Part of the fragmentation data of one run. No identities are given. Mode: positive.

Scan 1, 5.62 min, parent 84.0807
**w (0-10%)** 75.9405
**s (50-100%)** 84.0808

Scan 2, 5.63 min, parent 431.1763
**w (0-10%)** 226.9511
**m (10-50%)** 90.9768, 158.9640
**s (50-100%)** 390.1499

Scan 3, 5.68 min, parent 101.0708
**w (0-10%)** 83.0496
**s (50-100%)** 101.0710

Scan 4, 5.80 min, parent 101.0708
**w (0-10%)** 101.1072
**m (10-50%)** 101.0345, 101.0788
**s (50-100%)** 101.0710

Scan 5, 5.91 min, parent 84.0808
**w (0-10%)** 76.6758
**s (50-100%)** 84.0809

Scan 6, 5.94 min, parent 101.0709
**w (0-10%)** 80.1094
**s (50-100%)** 101.0710

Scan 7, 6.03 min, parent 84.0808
**m (10-50%)** 84.0556, 84.0810
**s (50-100%)** 84.0445

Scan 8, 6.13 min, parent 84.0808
**w (0-10%)** 83.8691
**m (10-50%)** 84.0558, 84.0810
**s (50-100%)** 84.0446

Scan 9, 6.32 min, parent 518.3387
**w (0-10%)** 241.1631
**m (10-50%)** 263.0461, 319.1095, 431.2346, 487.2976, 518.3393
**s (50-100%)** 375.1724

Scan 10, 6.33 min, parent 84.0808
**m (10-50%)** 84.0810
**s (50-100%)** 84.0446

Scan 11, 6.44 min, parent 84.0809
**w (0-10%)** 75.0847
**s (50-100%)** 84.0808

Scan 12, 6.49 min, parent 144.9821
**w (0-10%)** 144.9823
**m (10-50%)** 100.1121, 103.9556
**s (50-100%)** 121.9662

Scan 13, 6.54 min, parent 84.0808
**w (0-10%)** 78.5584
**s (50-100%)** 84.0809

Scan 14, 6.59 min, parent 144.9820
**w (0-10%)** 144.9823
**m (10-50%)** 100.1121, 103.9556
**s (50-100%)** 121.9662

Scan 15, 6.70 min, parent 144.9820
**w (0-10%)** 144.9822
**m (10-50%)** 100.1121, 103.9556
**s (50-100%)** 121.9662

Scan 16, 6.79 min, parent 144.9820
**w (0-10%)** 144.9823
**m (10-50%)** 100.1121, 103.9556
**s (50-100%)** 121.9662

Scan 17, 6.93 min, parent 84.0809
**m (10-50%)** 84.0557, 84.0639
**s (50-100%)** 84.0446, 84.0810

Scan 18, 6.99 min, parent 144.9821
**w (0-10%)** 144.9822
**m (10-50%)** 100.1121, 103.9556
**s (50-100%)** 121.9662

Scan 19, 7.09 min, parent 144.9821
**w (0-10%)** 144.9822
**m (10-50%)** 100.1121, 103.9556
**s (50-100%)** 121.9662

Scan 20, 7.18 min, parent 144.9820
**w (0-10%)** 144.9822
**m (10-50%)** 100.1121, 103.9556
**s (50-100%)** 121.9662

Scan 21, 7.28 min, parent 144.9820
**w (0-10%)** 144.9821
**m (10-50%)** 100.1121, 103.9555
**s (50-100%)** 121.9661

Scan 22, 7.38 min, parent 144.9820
**w (0-10%)** 144.9821
**m (10-50%)** 100.1121, 103.9556
**s (50-100%)** 121.9661

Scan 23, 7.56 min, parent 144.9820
**w (0-10%)** 144.9821
**m (10-50%)** 100.1121, 103.9556
**s (50-100%)** 121.9662

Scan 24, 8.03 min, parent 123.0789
**m (10-50%)** 123.0806
**s (50-100%)** 82.0527

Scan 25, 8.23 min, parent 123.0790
**m (10-50%)** 123.0811
**s (50-100%)** 82.0527

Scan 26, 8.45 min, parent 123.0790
**m (10-50%)** 123.0802
**s (50-100%)** 82.0527

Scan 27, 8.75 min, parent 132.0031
**w (0-10%)** 111.0201
**m (10-50%)** 89.0020, 90.9768, 98.0072, 115.9641, 117.9595, 121.9665
**s (50-100%)** 88.0043, 97.0095

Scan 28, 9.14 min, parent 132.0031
**w (0-10%)** 86.0963, 117.9595
**m (10-50%)** 89.0023, 90.9767, 98.0071, 115.9640, 121.9661
**s (50-100%)** 88.0044, 97.0098

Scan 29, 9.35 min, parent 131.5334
**m (10-50%)** 90.9767, 115.9641, 121.9661
**s (50-100%)** 88.0044, 97.0096

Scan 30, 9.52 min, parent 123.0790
**s (50-100%)** 82.0527, 123.0805

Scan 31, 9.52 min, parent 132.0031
**w (0-10%)** 106.0147, 117.9594
**m (10-50%)** 89.0019, 90.9767, 98.0073, 115.9641, 121.9662
**s (50-100%)** 88.0043, 97.0096

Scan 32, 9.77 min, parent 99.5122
**w (0-10%)** 83.0858
**s (50-100%)** 88.0044, 97.0096

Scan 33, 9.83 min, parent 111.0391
**w (0-10%)** 79.0180
**m (10-50%)** 87.0042
**s (50-100%)** 88.0043, 97.0096

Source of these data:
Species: Homo sapiens
Mass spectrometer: Q Exactive
Material: tooth powder
Extract: methanol-water (1:1)
Method: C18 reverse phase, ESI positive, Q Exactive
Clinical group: no disease reported
Data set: phase2 1000 teeth
